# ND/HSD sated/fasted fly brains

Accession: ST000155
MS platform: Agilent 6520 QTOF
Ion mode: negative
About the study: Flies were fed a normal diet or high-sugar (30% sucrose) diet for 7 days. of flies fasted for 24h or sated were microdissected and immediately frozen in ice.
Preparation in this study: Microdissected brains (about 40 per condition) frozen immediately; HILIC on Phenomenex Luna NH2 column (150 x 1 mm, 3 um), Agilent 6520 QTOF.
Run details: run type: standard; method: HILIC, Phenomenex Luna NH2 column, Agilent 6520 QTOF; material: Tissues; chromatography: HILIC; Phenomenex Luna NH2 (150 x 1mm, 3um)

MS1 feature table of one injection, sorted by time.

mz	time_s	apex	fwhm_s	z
268.898	893	5.8e2	17	-
1002.920	895	1.1e3	88	-
199.169	896	6.6e2	26	-
283.264	897	9.3e2	71	-
217.001	897	8.3e2	18	-
352.862	898	1.1e3	9	-
186.973	898	5.2e2	11	-
188.902	899	1.1e3	49	-
165.019	900	6.6e2	28	-
311.902	901	7.1e2	22	-
270.927	902	9.4e2	26	-
285.099	902	7.7e2	28	-
217.004	904	7.6e2	16	-
174.057	905	5.4e2	16	-
325.020	906	7.8e2	21	-
983.996	907	5.9e2	37	-
192.068	907	5.3e2	14	-
230.911	907	5.2e2	5	-
274.883	909	9.6e2	10	-
248.873	909	8.1e2	30	-
366.885	911	1.1e3	33	-
254.960	911	7.6e2	25	-
186.974	911	5.6e2	18	-
352.860	912	1.1e3	16	-
173.076	912	7.0e2	35	-
335.901	912	7.0e2	41	-
312.902	912	6.7e2	28	-
121.029	913	9.2e2	26	-
330.903	913	8.1e2	19	-
268.897	913	5.1e2	16	-
193.053	915	7.1e2	29	-
311.904	916	7.2e2	8	-
174.059	916	6.0e2	7	-
134.936	917	8.1e2	9	-
338.895	917	6.9e2	23	-
325.015	918	1.1e3	20	-
365.889	918	5.2e2	22	-
212.912	920	9.0e2	38	-
254.956	920	7.5e2	19	-
204.915	920	6.2e2	10	-
691.976	921	8.4e2	70	-
217.000	921	6.8e2	25	-
272.878	921	6.0e2	25	-
422.104	923	5.3e2	10	-
325.020	924	9.6e2	5	-
313.927	925	6.2e2	19	-
270.930	927	1.0e3	21	-
249.022	927	6.9e2	10	-
199.169	927	5.7e2	22	-
120.040	927	5.3e2	13	-
230.861	927	5.1e2	13	-
312.897	928	9.6e2	12	-
176.927	929	6.3e2	28	-
174.058	929	5.6e2	17	-
274.880	931	1.1e3	26	-
156.984	931	7.7e2	14	-
196.905	932	1.1e3	55	-
121.029	932	9.1e2	71	-
259.922	932	6.0e2	18	-
1000.923	933	1.2e3	204	-
220.888	933	8.9e2	33	-
248.870	933	8.5e2	61	-
176.983	934	1.2e3	7	-
194.938	935	1.2e3	20	-
283.260	935	1.1e3	9	-
190.897	936	6.7e2	17	-
430.833	936	5.7e2	42	-
444.857	936	5.4e2	6	-
249.027	937	7.8e2	7	-
346.875	937	6.9e2	57	-
204.910	938	5.2e2	20	-
339.037	939	5.2e2	8	-
150.942	940	7.9e2	14	-
337.898	940	7.3e2	53	-
176.980	941	7.6e2	7	-
257.923	942	6.9e2	34	-
209.932	942	6.1e2	14	-
115.075	943	5.8e2	5	-
474.838	944	5.9e2	21	-
186.974	944	5.2e2	17	-
416.270	946	5.4e2	14	-
150.938	947	1.2e3	32	-
311.902	948	9.3e2	17	-
208.070	948	6.3e2	7	-
289.907	948	6.1e2	37	-
338.897	948	5.8e2	45	-
325.020	949	8.0e2	5	-
984.003	949	5.9e2	11	-
444.862	949	5.4e2	23	-
196.903	950	1.1e3	6	-
134.972	950	5.7e2	20	-
268.900	951	7.0e2	34	-
209.932	951	5.2e2	19	-
294.891	953	9.2e2	7	-
194.939	953	9.2e2	7	-
325.018	953	8.6e2	20	-
722.037	954	1.1e3	13	-
188.903	954	1.0e3	77	-
283.262	954	7.4e2	20	-
365.890	954	7.2e2	43	-
354.852	954	6.8e2	37	-
212.913	955	8.3e2	7	-
756.027	955	6.6e2	10	-
209.935	955	6.2e2	15	-
253.022	955	5.2e2	12	-
684.081	956	1.2e3	13	-
738.017	957	8.1e2	11	-
289.907	957	6.0e2	7	-
248.873	959	6.1e2	12	-
794.004	959	5.5e2	13	-
691.975	960	9.9e2	33	-
171.140	960	7.9e2	34	-
257.926	960	6.1e2	19	-
983.997	960	5.9e2	35	-
235.184	962	7.4e2	9	-
290.908	962	6.6e2	16	-
212.918	964	6.0e2	7	-
176.981	964	5.9e2	15	-
165.019	966	7.0e2	25	-
367.886	966	5.7e2	59	-
335.904	967	6.6e2	8	-
396.865	969	1.2e3	12	-
230.859	969	5.5e2	8	-
212.911	970	6.7e2	8	-
257.923	970	5.6e2	14	-
259.922	970	5.3e2	12	-
150.939	971	1.1e3	19	-
194.938	972	1.1e3	58	-
173.077	972	5.3e2	12	-
247.043	973	7.5e2	34	-
235.181	973	7.2e2	10	-
430.838	973	5.7e2	16	-
289.910	973	5.5e2	14	-
208.070	973	5.3e2	18	-
212.913	974	8.7e2	13	-
236.862	976	5.4e2	18	-
165.021	981	5.6e2	21	-
442.866	982	9.8e2	48	-
143.108	983	7.8e2	57	-
354.858	983	6.0e2	10	-
194.903	986	7.5e2	8	-
283.263	986	7.0e2	15	-
372.869	986	5.1e2	12	-
198.955	987	7.2e2	42	-
152.932	988	7.1e2	44	-
192.952	990	5.5e2	12	-
248.974	991	1.2e3	10	-
294.891	991	1.2e3	16	-
338.895	991	7.2e2	32	-
325.019	991	6.0e2	10	-
272.884	991	5.6e2	18	-
176.981	992	5.2e2	11	-
311.902	993	1.1e3	59	-
194.933	993	9.9e2	12	-
346.878	993	6.1e2	19	-
807.984	994	7.0e2	9	-
173.078	994	5.7e2	23	-
335.900	995	9.7e2	40	-
371.869	995	6.6e2	29	-
354.854	995	5.9e2	9	-
209.933	995	5.4e2	20	-
176.045	997	8.0e2	20	-
283.262	997	7.6e2	8	-
259.922	998	7.9e2	7	-
220.886	998	7.1e2	35	-
193.053	998	6.1e2	6	-
150.938	999	1.0e3	37	-
440.873	1000	7.6e2	10	-
212.914	1000	6.9e2	25	-
398.864	1000	5.3e2	24	-
442.867	1001	1.1e3	20	-
152.931	1001	9.0e2	16	-
346.880	1001	6.8e2	13	-
174.058	1001	5.3e2	18	-
290.905	1003	6.6e2	41	-
194.903	1003	6.2e2	11	-
312.900	1004	1.1e3	59	-
176.980	1006	5.9e2	10	-
134.972	1007	5.2e2	19	-
94.981	1008	7.2e2	54	-
325.015	1008	5.2e2	9	-
143.105	1009	7.7e2	23	-
354.851	1009	6.2e2	12	-
257.924	1010	8.2e2	35	-
371.865	1010	7.3e2	6	-
290.903	1010	6.9e2	6	-
444.864	1011	8.8e2	50	-
150.935	1012	1.2e3	14	-
440.869	1013	7.0e2	10	-
1030.013	1016	1.0e3	57	-
141.015	1016	5.8e2	9	-
173.077	1016	5.4e2	74	-
235.922	1016	5.4e2	21	-
338.899	1017	8.9e2	16	-
354.858	1017	5.7e2	16	-
397.862	1018	8.7e2	17	-
137.936	1018	8.5e2	35	-
165.020	1018	6.8e2	22	-
143.109	1018	6.1e2	13	-
290.907	1018	6.0e2	17	-
335.902	1019	1.1e3	18	-
398.858	1019	6.7e2	10	-
212.917	1019	5.2e2	11	-
346.875	1021	5.3e2	22	-
233.059	1022	6.8e2	17	-
174.058	1022	5.1e2	15	-
270.886	1024	1.2e3	44	-
248.870	1024	6.2e2	45	-
272.884	1024	5.2e2	7	-
98.952	1026	6.7e2	10	-
138.940	1027	1.2e3	54	-
268.899	1027	7.6e2	31	-
442.866	1028	1.2e3	34	-
444.860	1028	7.1e2	6	-
365.887	1029	1.3e3	35	-
209.935	1030	6.3e2	14	-
137.936	1030	6.0e2	16	-
395.868	1032	6.9e2	44	-
691.975	1033	1.1e3	36	-
141.014	1033	7.0e2	14	-
354.854	1033	7.0e2	23	-
233.059	1035	7.2e2	8	-
337.897	1036	1.2e3	39	-
372.869	1036	6.3e2	11	-
176.983	1036	5.4e2	6	-
171.139	1037	7.6e2	38	-
444.864	1039	5.7e2	44	-
247.042	1040	6.1e2	10	-
983.999	1041	6.7e2	10	-
490.799	1041	5.9e2	28	-
285.099	1042	5.3e2	25	-
518.848	1043	6.8e2	29	-
371.868	1044	8.2e2	90	-
268.905	1044	6.3e2	9	-
152.934	1045	7.2e2	20	-
414.871	1046	9.4e2	35	-
194.939	1046	9.2e2	21	-
430.833	1046	9.0e2	66	-
275.879	1047	6.1e2	10	-
353.862	1047	5.2e2	10	-
311.901	1049	1.1e3	14	-
212.920	1049	5.8e2	18	-
274.881	1051	1.3e3	38	-
290.910	1051	7.2e2	7	-
365.892	1052	7.6e2	8	-
473.843	1052	6.4e2	21	-
442.867	1053	1.3e3	78	-
209.936	1053	7.9e2	11	-
807.993	1053	5.3e2	17	-
196.904	1054	1.3e3	17	-
260.920	1054	6.6e2	29	-
137.936	1055	5.4e2	53	-
289.909	1056	9.1e2	101	-
290.906	1056	6.6e2	9	-
535.811	1057	6.6e2	27	-
186.972	1057	5.1e2	11	-
209.934	1058	8.1e2	76	-
196.905	1060	1.3e3	26	-
248.975	1061	1.3e3	16	-
248.971	1062	1.2e3	18	-
365.886	1062	7.0e2	50	-
171.138	1062	6.8e2	38	-
272.883	1062	6.2e2	33	-
198.957	1062	5.8e2	23	-
311.905	1063	1.2e3	4	-
490.803	1063	6.9e2	22	-
294.888	1064	1.1e3	5	-
150.937	1064	1.1e3	5	-
365.891	1065	5.7e2	21	-
233.059	1066	7.3e2	13	-
367.885	1066	5.6e2	33	-
268.904	1067	5.6e2	8	-
520.844	1067	5.5e2	28	-
380.905	1068	5.5e2	61	-
414.870	1069	1.1e3	17	-
290.910	1070	5.8e2	14	-
138.941	1072	8.0e2	5	-
198.955	1072	6.7e2	8	-
794.010	1073	5.2e2	11	-
255.234	1074	1.1e3	10	-
152.929	1076	6.4e2	7	-
259.921	1077	9.3e2	60	-
268.903	1078	5.8e2	7	-
209.067	1078	5.1e2	13	-
248.975	1079	1.2e3	13	-
272.882	1080	7.8e2	9	-
318.886	1080	6.8e2	24	-
435.084	1080	5.8e2	21	-
612.784	1080	5.3e2	33	-
594.776	1081	6.9e2	34	-
138.938	1084	6.8e2	12	-
235.180	1084	5.2e2	10	-
289.909	1086	7.3e2	50	-
268.899	1086	5.8e2	14	-
311.903	1087	1.2e3	53	-
141.017	1088	8.6e2	69	-
500.841	1089	6.7e2	44	-
354.855	1092	8.5e2	41	-
983.988	1092	5.9e2	10	-
520.847	1092	5.7e2	24	-
98.953	1092	5.5e2	34	-
612.779	1092	5.3e2	5	-
134.973	1093	5.5e2	38	-
274.882	1095	1.2e3	7	-
138.939	1095	8.5e2	31	-
533.813	1096	9.0e2	34	-
208.066	1097	8.5e2	11	-
152.931	1098	1.0e3	20	-
413.826	1098	7.1e2	9	-
186.974	1098	5.7e2	23	-
196.902	1099	1.2e3	24	-
192.905	1099	7.8e2	15	-
984.003	1099	5.4e2	13	-
290.906	1100	7.0e2	26	-
807.992	1100	6.0e2	13	-
413.872	1100	5.5e2	9	-
416.873	1100	5.4e2	50	-
268.902	1100	5.1e2	18	-
285.049	1102	5.4e2	5	-
372.865	1103	7.3e2	68	-
176.927	1104	6.3e2	10	-
150.935	1105	1.2e3	54	-
171.138	1105	7.3e2	43	-
365.891	1107	7.0e2	18	-
176.046	1108	7.4e2	27	-
656.790	1109	9.4e2	38	-
399.866	1110	6.9e2	6	-
330.914	1111	5.7e2	10	-
691.975	1112	9.5e2	49	-
143.109	1112	7.6e2	23	-
371.865	1113	8.1e2	16	-
59.015	1113	7.2e2	30	-
399.861	1114	6.8e2	16	-
655.784	1114	5.2e2	8	-
358.876	1114	5.2e2	15	-
198.957	1114	5.1e2	9	-
1030.013	1115	8.8e2	62	-
983.989	1115	7.3e2	11	-
98.953	1115	6.1e2	29	-
1031.979	1115	5.4e2	25	-
595.785	1117	7.6e2	7	-
672.752	1117	7.4e2	33	-
196.902	1118	1.0e3	9	-
554.812	1118	5.9e2	22	-
371.870	1119	8.8e2	31	-
614.782	1119	7.0e2	22	-
630.795	1119	6.9e2	24	-
550.769	1119	5.7e2	36	-
198.954	1120	6.5e2	8	-
272.886	1120	5.7e2	7	-
270.885	1120	5.6e2	12	-
708.771	1120	5.5e2	34	-
257.924	1121	1.3e3	88	-
176.045	1121	8.0e2	25	-
690.762	1121	5.9e2	16	-
435.082	1121	5.6e2	21	-
956.981	1122	9.5e2	10	-
613.785	1122	7.1e2	29	-
682.787	1122	6.1e2	28	-
290.908	1122	5.6e2	18	-
492.806	1122	5.6e2	6	-
516.801	1123	7.4e2	20	-
431.832	1123	6.1e2	27	-
353.854	1123	6.1e2	9	-
354.855	1124	1.0e3	14	-
441.873	1125	7.9e2	41	-
333.022	1125	7.2e2	8	-
734.773	1125	6.6e2	19	-
759.768	1125	5.7e2	17	-
400.864	1125	5.3e2	9	-
517.852	1126	1.3e3	19	-
580.815	1126	1.1e3	23	-
366.987	1126	9.6e2	11	-
502.996	1126	9.3e2	7	-
595.784	1126	9.1e2	12	-
152.930	1126	9.0e2	17	-
247.100	1126	8.3e2	6	-
314.903	1126	7.7e2	24	-
637.786	1126	6.9e2	26	-
501.840	1126	5.6e2	33	-
259.921	1127	1.2e3	19	-
285.045	1127	7.5e2	9	-
208.070	1127	7.2e2	9	-
760.769	1127	6.6e2	20	-
171.136	1127	6.0e2	10	-
551.814	1127	5.6e2	6	-
283.029	1127	5.3e2	7	-
639.785	1128	8.9e2	12	-
596.807	1128	8.7e2	8	-
311.018	1128	7.8e2	6	-
502.836	1128	6.5e2	12	-
716.760	1128	5.7e2	24	-
520.846	1129	8.8e2	13	-
198.952	1129	7.4e2	11	-
640.778	1129	6.7e2	18	-
358.884	1129	5.4e2	28	-
439.876	1130	1.0e3	33	-
353.858	1130	8.4e2	38	-
276.930	1130	5.4e2	14	-
339.898	1130	5.4e2	22	-
